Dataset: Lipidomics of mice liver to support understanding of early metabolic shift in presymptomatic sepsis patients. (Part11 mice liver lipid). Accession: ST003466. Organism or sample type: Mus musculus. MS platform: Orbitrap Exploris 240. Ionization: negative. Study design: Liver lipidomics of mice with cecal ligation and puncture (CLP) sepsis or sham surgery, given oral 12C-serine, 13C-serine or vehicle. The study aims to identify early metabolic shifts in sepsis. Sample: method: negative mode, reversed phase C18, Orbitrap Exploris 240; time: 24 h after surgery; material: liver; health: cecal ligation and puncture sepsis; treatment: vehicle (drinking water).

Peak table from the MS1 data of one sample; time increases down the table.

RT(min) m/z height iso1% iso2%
8.21 970.414 6.6e4 - -
8.21 901.442 6.4e4 - -
8.22 790.559 2.8e5 - -
8.22 810.566 2.5e5 - -
8.22 788.524 2.0e5 - -
8.22 834.451 1.7e5 40 -
8.22 1110.399 9.0e4 - -
8.22 348.984 8.0e4 - -
8.22 919.476 7.9e4 - -
8.23 1026.520 1.7e5 - -
8.23 595.100 9.8e4 59 61
8.23 845.564 7.4e4 72 -
8.23 934.442 7.0e4 - -
8.23 467.190 6.3e4 - -
8.24 958.533 3.1e5 51 16
8.24 502.137 2.0e5 29 74
8.24 964.550 1.5e5 45 -
8.24 217.866 1.2e5 - -
8.24 492.109 1.2e5 27 -
8.24 512.166 1.1e5 28 47
8.24 794.169 7.6e4 - -
8.24 239.903 7.6e4 - -
8.24 300.013 6.9e4 - -
8.24 318.937 6.7e4 - -
8.24 876.158 6.5e4 - -
8.24 636.278 6.4e4 - -
8.25 880.539 1.1e5 - -
8.25 795.166 8.3e4 62 -
8.25 347.020 7.0e4 - -
8.26 636.482 1.3e5 45 -
8.26 814.500 1.3e5 54 -
8.26 1027.523 8.9e4 - -
8.26 793.169 8.7e4 - -
8.26 318.023 6.6e4 - -
8.27 274.960 8.5e4 - -
8.30 568.494 2.9e5 38 -
8.33 899.565 2.4e5 60 17
8.33 558.466 1.4e5 42 -
8.33 585.485 8.3e4 45 -
8.35 215.868 1.9e5 - -
8.35 229.920 1.3e5 - -
8.37 836.539 7.2e4 58 -
8.39 812.543 1.3e5 55 23
8.42 494.106 1.2e5 27 37
8.42 879.594 8.8e4 30 -
8.42 246.965 7.8e4 - -
8.43 816.576 4.2e5 45 14
8.43 938.467 3.5e5 49 17
8.43 876.498 2.9e5 53 21
8.43 1006.455 1.6e5 47 -
8.43 798.481 1.6e5 - -
8.43 838.491 1.5e5 56 -
8.43 1000.439 1.2e5 49 -
8.43 944.485 1.1e5 - -
8.43 824.484 9.9e4 - -
8.43 1068.426 9.8e4 - -
8.43 908.562 9.3e4 60 -
8.43 844.510 9.1e4 - -
8.43 231.918 6.9e4 - -
8.43 884.562 6.8e4 - -
8.44 902.495 1.1e5 49 -
8.44 854.512 1.0e5 55 31
8.44 860.468 9.8e4 45 -
8.44 308.908 9.5e4 - -
8.44 874.501 7.4e4 41 -
8.44 800.481 6.9e4 46 -
8.44 223.839 6.9e4 - -
8.45 261.892 1.2e5 - -
8.45 1074.443 6.6e4 68 -
8.45 984.548 6.2e4 51 -
8.46 257.819 1.3e5 - -
8.46 825.497 9.5e4 39 -
8.47 892.472 6.3e4 69 -
8.49 856.597 1.2e5 24 -
8.49 1097.084 6.8e4 77 85
8.50 772.528 3.2e5 62 16
8.51 221.842 3.0e5 - -
8.51 255.822 1.3e5 - -
8.55 218.817 6.4e4 - -
8.56 205.840 2.1e5 - -
8.58 508.876 1.5e5 - -
8.58 378.918 1.5e5 - -
8.58 248.900 1.1e5 - -
8.58 866.591 6.8e4 53 -
8.61 570.846 1.2e5 - -
8.61 232.915 6.7e4 - -
8.63 812.581 2.5e5 45 14
8.63 638.834 8.1e4 19 -
8.66 832.510 1.6e5 - -
8.66 962.467 7.5e4 49 -
8.66 748.528 6.6e4 52 -
8.67 894.481 9.6e4 51 -
8.68 878.591 2.8e5 50 -
8.68 288.936 2.3e5 - -
8.69 434.872 1.1e5 - -
8.70 576.863 8.6e4 - -
8.70 833.514 7.0e4 46 -
8.71 752.523 1.4e5 40 -
8.72 242.943 4.0e5 - -
8.76 310.931 1.9e5 - -
8.76 885.566 8.4e4 - -
8.76 226.966 8.0e4 - -
8.77 709.551 1.0e5 - -
8.78 766.534 2.3e5 - -
8.79 321.904 8.2e4 - -
8.79 946.532 8.2e4 51 -
8.80 440.889 2.3e5 - -
8.80 884.563 1.7e5 - -
8.81 372.901 1.9e5 - -
8.81 913.582 6.9e4 59 -
8.83 838.596 2.3e5 61 16
8.83 446.906 6.7e4 - -
8.85 887.565 1.6e5 54 -
8.86 303.939 6.3e4 - -
8.88 207.837 2.2e5 - -
8.88 297.869 6.3e4 - -
8.89 209.834 7.6e4 - -
8.91 790.499 1.8e5 - -
8.91 248.960 9.1e4 - -
8.93 842.590 1.3e5 61 -
8.93 852.470 1.3e5 42 -
8.94 922.578 8.5e4 60 -
8.94 858.487 6.9e4 - -
8.95 494.245 3.5e5 - -
8.95 791.503 1.3e5 - -
8.95 920.457 9.0e4 55 -
8.95 1161.505 8.0e4 - -
8.96 1086.129 2.8e5 99 -
8.96 1145.527 1.9e5 - -
8.96 543.224 6.9e4 - -
8.97 775.596 2.6e5 54 -
8.97 1085.127 2.5e5 - -
8.97 362.934 7.3e4 - -
8.97 507.294 6.8e4 - -
8.98 895.581 2.9e5 - -
8.98 491.359 2.1e5 - -
8.98 1082.554 1.9e5 - -
8.98 878.502 1.2e5 - -
8.98 994.573 9.8e4 - -
8.98 1160.498 9.5e4 - -
8.98 212.946 7.5e4 - -
8.98 1336.451 7.1e4 58 -
8.98 1083.493 7.0e4 - -
8.99 1144.526 3.2e5 - -
8.99 998.525 2.5e5 55 46
8.99 963.560 2.5e5 44 -
8.99 1206.495 1.7e5 - -
8.99 1014.504 1.4e5 50 -
8.99 1031.548 1.3e5 - -
8.99 1212.515 1.2e5 70 -
8.99 1060.560 1.1e5 93 51
8.99 1006.537 9.3e4 58 -
8.99 1122.529 8.4e4 - -
8.99 1146.532 8.2e4 - -
8.99 952.529 7.8e4 - -
8.99 1098.527 7.6e4 82 -
8.99 1084.567 7.6e4 - -
8.99 1128.477 7.2e4 - -
9.00 1027.161 1.6e5 - -
9.00 1092.509 1.3e5 87 69
9.00 203.082 9.6e4 - -
9.00 495.244 8.2e4 - -
9.00 1134.498 8.0e4 92 -
9.00 897.588 7.1e4 - -
9.00 225.002 6.7e4 - -
9.00 1150.475 6.6e4 - -
9.01 1015.570 4.2e5 34 -
9.01 936.550 3.7e5 62 46
9.01 992.571 2.2e5 66 -
9.01 1066.512 1.9e5 63 -
9.01 1012.572 1.6e5 45 -
9.01 1026.526 1.2e5 64 -
9.01 788.580 1.2e5 48 -
9.01 203.074 9.3e4 - -
9.01 1082.489 8.5e4 - -
9.01 201.071 8.2e4 - -
9.01 1065.524 8.1e4 - -
9.01 1156.487 6.3e4 - -
9.02 249.978 2.5e5 - -
9.02 907.206 2.0e5 92 72
9.02 239.949 1.8e5 - -
9.02 1030.538 1.7e5 - -
9.02 239.903 1.1e5 - -
9.02 1069.515 1.1e5 52 -
9.02 257.955 9.9e4 - -
9.02 1025.535 9.3e4 - -
9.02 1274.481 9.2e4 71 -
9.02 953.536 8.5e4 - -
9.02 271.921 8.2e4 - -
9.02 492.362 7.3e4 - -
9.02 1228.485 6.3e4 106 -
9.04 962.553 2.5e5 - -
9.04 1138.507 2.3e5 65 -
9.04 1083.563 1.8e5 - -
9.04 1025.157 1.6e5 96 -
9.04 1004.538 1.5e5 61 -
9.04 1028.160 1.0e5 - -
9.04 1108.553 9.3e4 57 -
9.04 1024.523 8.9e4 - -
9.04 945.184 8.8e4 69 51
9.04 954.122 7.5e4 88 -
9.04 522.195 6.3e4 - -
9.05 727.108 3.2e5 73 56
9.05 203.087 1.9e5 - -
9.05 871.564 1.7e5 - -
9.05 896.586 1.6e5 - -
9.05 1040.568 1.4e5 60 -
9.05 1022.200 1.2e5 73 -
9.05 1020.519 9.3e4 98 -
9.05 1137.504 9.2e4 - -
9.05 1123.533 6.6e4 - -
9.05 1268.465 6.5e4 - -
9.05 445.238 6.5e4 - -
9.06 512.166 1.2e5 - -
9.06 944.184 7.6e4 - -
9.06 943.184 6.7e4 - -
9.07 1207.499 1.2e5 - -
9.07 953.123 8.3e4 - -
9.08 820.511 1.3e5 53 -
9.08 1021.199 1.1e5 - -
9.08 258.952 8.9e4 - -
9.08 882.481 8.3e4 - -
9.08 1162.501 6.7e4 - -
9.08 816.516 6.3e4 - -
9.09 767.542 2.4e5 - -
9.09 254.957 1.7e5 - -
9.09 565.281 1.1e5 - -
9.11 908.517 1.4e5 - -
9.11 839.563 6.3e4 39 -
9.12 768.535 1.0e5 54 41
9.12 976.505 1.0e5 63 -
9.13 846.547 2.7e5 46 -
9.13 972.595 7.9e4 69 -
9.15 838.558 1.5e5 - -
9.15 914.536 1.0e5 36 -
9.15 909.522 8.6e4 37 -
9.18 209.834 8.1e4 - -
9.19 248.900 1.1e5 - -
9.21 508.876 1.2e5 - -
9.22 255.822 1.3e5 - -
9.22 570.846 1.2e5 - -
9.22 576.863 7.1e4 - -
9.23 310.931 1.7e5 - -
9.23 378.918 1.5e5 - -
9.24 440.889 2.2e5 - -
9.24 502.859 1.1e5 - -
9.24 226.966 7.8e4 - -
9.27 638.834 7.7e4 - -
9.28 257.819 1.3e5 - -
9.29 221.842 3.0e5 - -
9.29 207.837 2.0e5 - -
9.29 205.840 1.8e5 - -
9.29 352.853 1.8e5 - -
9.29 261.892 1.2e5 - -
9.29 263.889 9.5e4 - -
9.29 212.911 8.5e4 - -
9.29 303.939 7.3e4 - -
9.29 313.968 6.5e4 - -
9.29 361.889 6.4e4 - -
9.30 492.109 8.2e4 - -
9.31 321.904 8.5e4 - -
9.33 854.591 3.4e5 59 18
9.34 790.539 2.6e5 51 -
9.36 252.997 2.8e5 - -
9.36 313.054 9.8e4 - -
9.37 204.974 2.6e5 - -
9.37 698.513 1.6e5 - -
9.37 203.978 6.6e4 - -
9.38 1018.494 1.5e5 - -
9.38 1076.461 7.1e4 - -
9.38 467.190 7.0e4 - -
9.39 951.520 8.5e4 - -
9.39 998.510 6.4e4 - -
9.40 1200.467 1.1e5 - -
9.40 890.550 9.9e4 30 -
9.40 931.524 9.4e4 - -
9.40 1116.503 9.3e4 - -
9.40 1034.537 8.2e4 64 -
9.40 1262.436 7.1e4 46 -
9.41 918.555 2.9e5 60 30
9.41 940.490 1.5e5 - -
9.41 942.557 1.5e5 24 -
9.41 925.512 1.3e5 - -
9.41 987.546 9.5e4 - -
9.41 1063.489 9.4e4 - -
9.41 1024.511 9.2e4 - -
9.41 211.949 8.8e4 - -
9.41 1009.478 8.7e4 47 -
9.41 817.553 7.2e4 - -
9.41 1268.455 6.7e4 - -
9.42 862.534 4.1e5 50 44
9.42 956.523 2.1e5 - -
9.42 804.497 1.6e5 - -
9.42 946.504 1.2e5 - -
9.42 805.480 1.0e5 - -
9.42 222.985 9.5e4 - -
9.42 1020.500 8.9e4 62 -
9.42 804.449 7.8e4 - -
9.42 991.508 7.4e4 - -
9.42 914.494 7.0e4 47 -
9.42 342.051 6.4e4 - -
9.43 888.537 3.2e5 - -
9.43 729.526 2.3e5 26 -
9.43 1132.479 2.1e5 58 -
9.43 1087.490 9.7e4 - -
9.43 995.500 8.6e4 - -
9.43 318.023 6.8e4 - -
9.43 937.542 6.3e4 - -
9.44 821.565 3.2e5 58 17
9.44 1085.129 1.4e5 96 102
9.44 1060.482 1.1e5 77 -
9.44 1190.440 6.7e4 67 -
9.44 241.946 6.7e4 - -
9.44 1154.469 6.4e4 - -
9.44 1082.474 6.3e4 - -
9.45 1064.491 2.7e5 55 30
9.45 992.494 2.4e5 48 -
9.45 950.508 8.8e4 - -
9.45 967.554 7.8e4 - -
9.46 936.538 2.6e5 - -
9.46 889.545 2.6e5 - -
9.46 797.550 1.8e5 29 -
9.46 1138.498 1.7e5 - -
9.46 1004.527 1.6e5 - -
9.46 957.532 1.4e5 - -
9.46 1019.504 1.2e5 - -
9.46 1086.483 1.2e5 - -
9.46 1088.128 1.0e5 58 -
9.46 1201.470 9.9e4 - -
9.46 744.556 8.3e4 43 -
9.46 932.521 8.0e4 - -
9.46 941.495 7.7e4 72 -
9.46 1025.519 7.4e4 - -
9.46 934.216 7.2e4 - -
9.46 1122.451 6.8e4 - -
9.46 966.207 6.7e4 262 -
9.46 1102.526 6.7e4 47 -
9.47 924.509 2.5e5 - -
9.47 930.520 2.0e5 - -
9.47 1008.474 1.1e5 - -
9.47 1048.515 7.9e4 66 -
9.49 1070.508 3.7e5 54 19
9.49 728.108 2.4e5 72 53
9.49 980.135 1.3e5 72 93
9.49 842.591 1.3e5 57 -
9.49 947.509 9.4e4 - -
9.49 954.505 8.8e4 - -
9.49 990.166 8.1e4 79 -
9.49 889.197 6.7e4 72 67
9.49 1134.485 6.4e4 - -
9.50 727.108 3.0e5 - -
9.50 1077.466 7.1e4 - -
9.50 1096.508 7.1e4 - -
9.51 907.207 2.5e5 73 69
9.51 820.156 2.4e5 45 -
9.51 945.182 1.9e5 71 62
9.51 921.150 1.1e5 - -
9.51 933.215 8.9e4 - -
9.51 935.214 8.8e4 55 -
9.51 875.145 7.4e4 - -
9.51 911.205 6.5e4 - -
9.52 922.151 1.1e5 71 48
9.52 1139.501 9.1e4 - -
9.52 983.136 8.6e4 - -
9.53 1021.199 2.1e5 95 87
9.53 944.184 1.3e5 - -
9.54 972.106 1.3e5 54 42
9.54 970.108 1.1e5 68 -
9.54 1008.124 7.1e4 - -
9.55 977.171 1.0e5 92 63
9.55 970.203 8.4e4 77 63
9.55 876.146 6.4e4 - -
9.56 943.183 1.7e5 - -
9.56 913.582 1.2e5 63 -
9.56 257.819 7.6e4 - -
9.57 492.109 6.9e4 - -
9.61 663.367 1.9e5 36 -
9.61 662.372 1.0e5 - -
9.61 788.545 8.1e4 - -
9.62 766.539 2.8e5 59 -
9.62 696.486 1.4e5 - -
9.62 601.507 1.2e5 - -
9.62 624.479 9.8e4 40 -
9.62 1126.474 6.6e4 - -
9.63 608.507 1.5e5 53 -
9.63 585.519 1.3e5 - -
9.63 1121.528 1.2e5 40 -
9.63 1058.487 9.7e4 66 -
9.63 300.013 8.6e4 - -
9.63 1069.519 8.5e4 - -
9.63 449.312 8.4e4 - -
9.63 676.521 7.4e4 - -
9.63 537.508 6.9e4 - -
9.64 595.488 2.9e5 42 -
9.64 239.903 9.5e4 - -
9.65 928.523 1.1e5 - -
9.65 976.522 9.7e4 - -
9.66 991.569 2.8e5 - -
9.66 968.571 2.4e5 - -
9.66 1115.510 1.2e5 - -
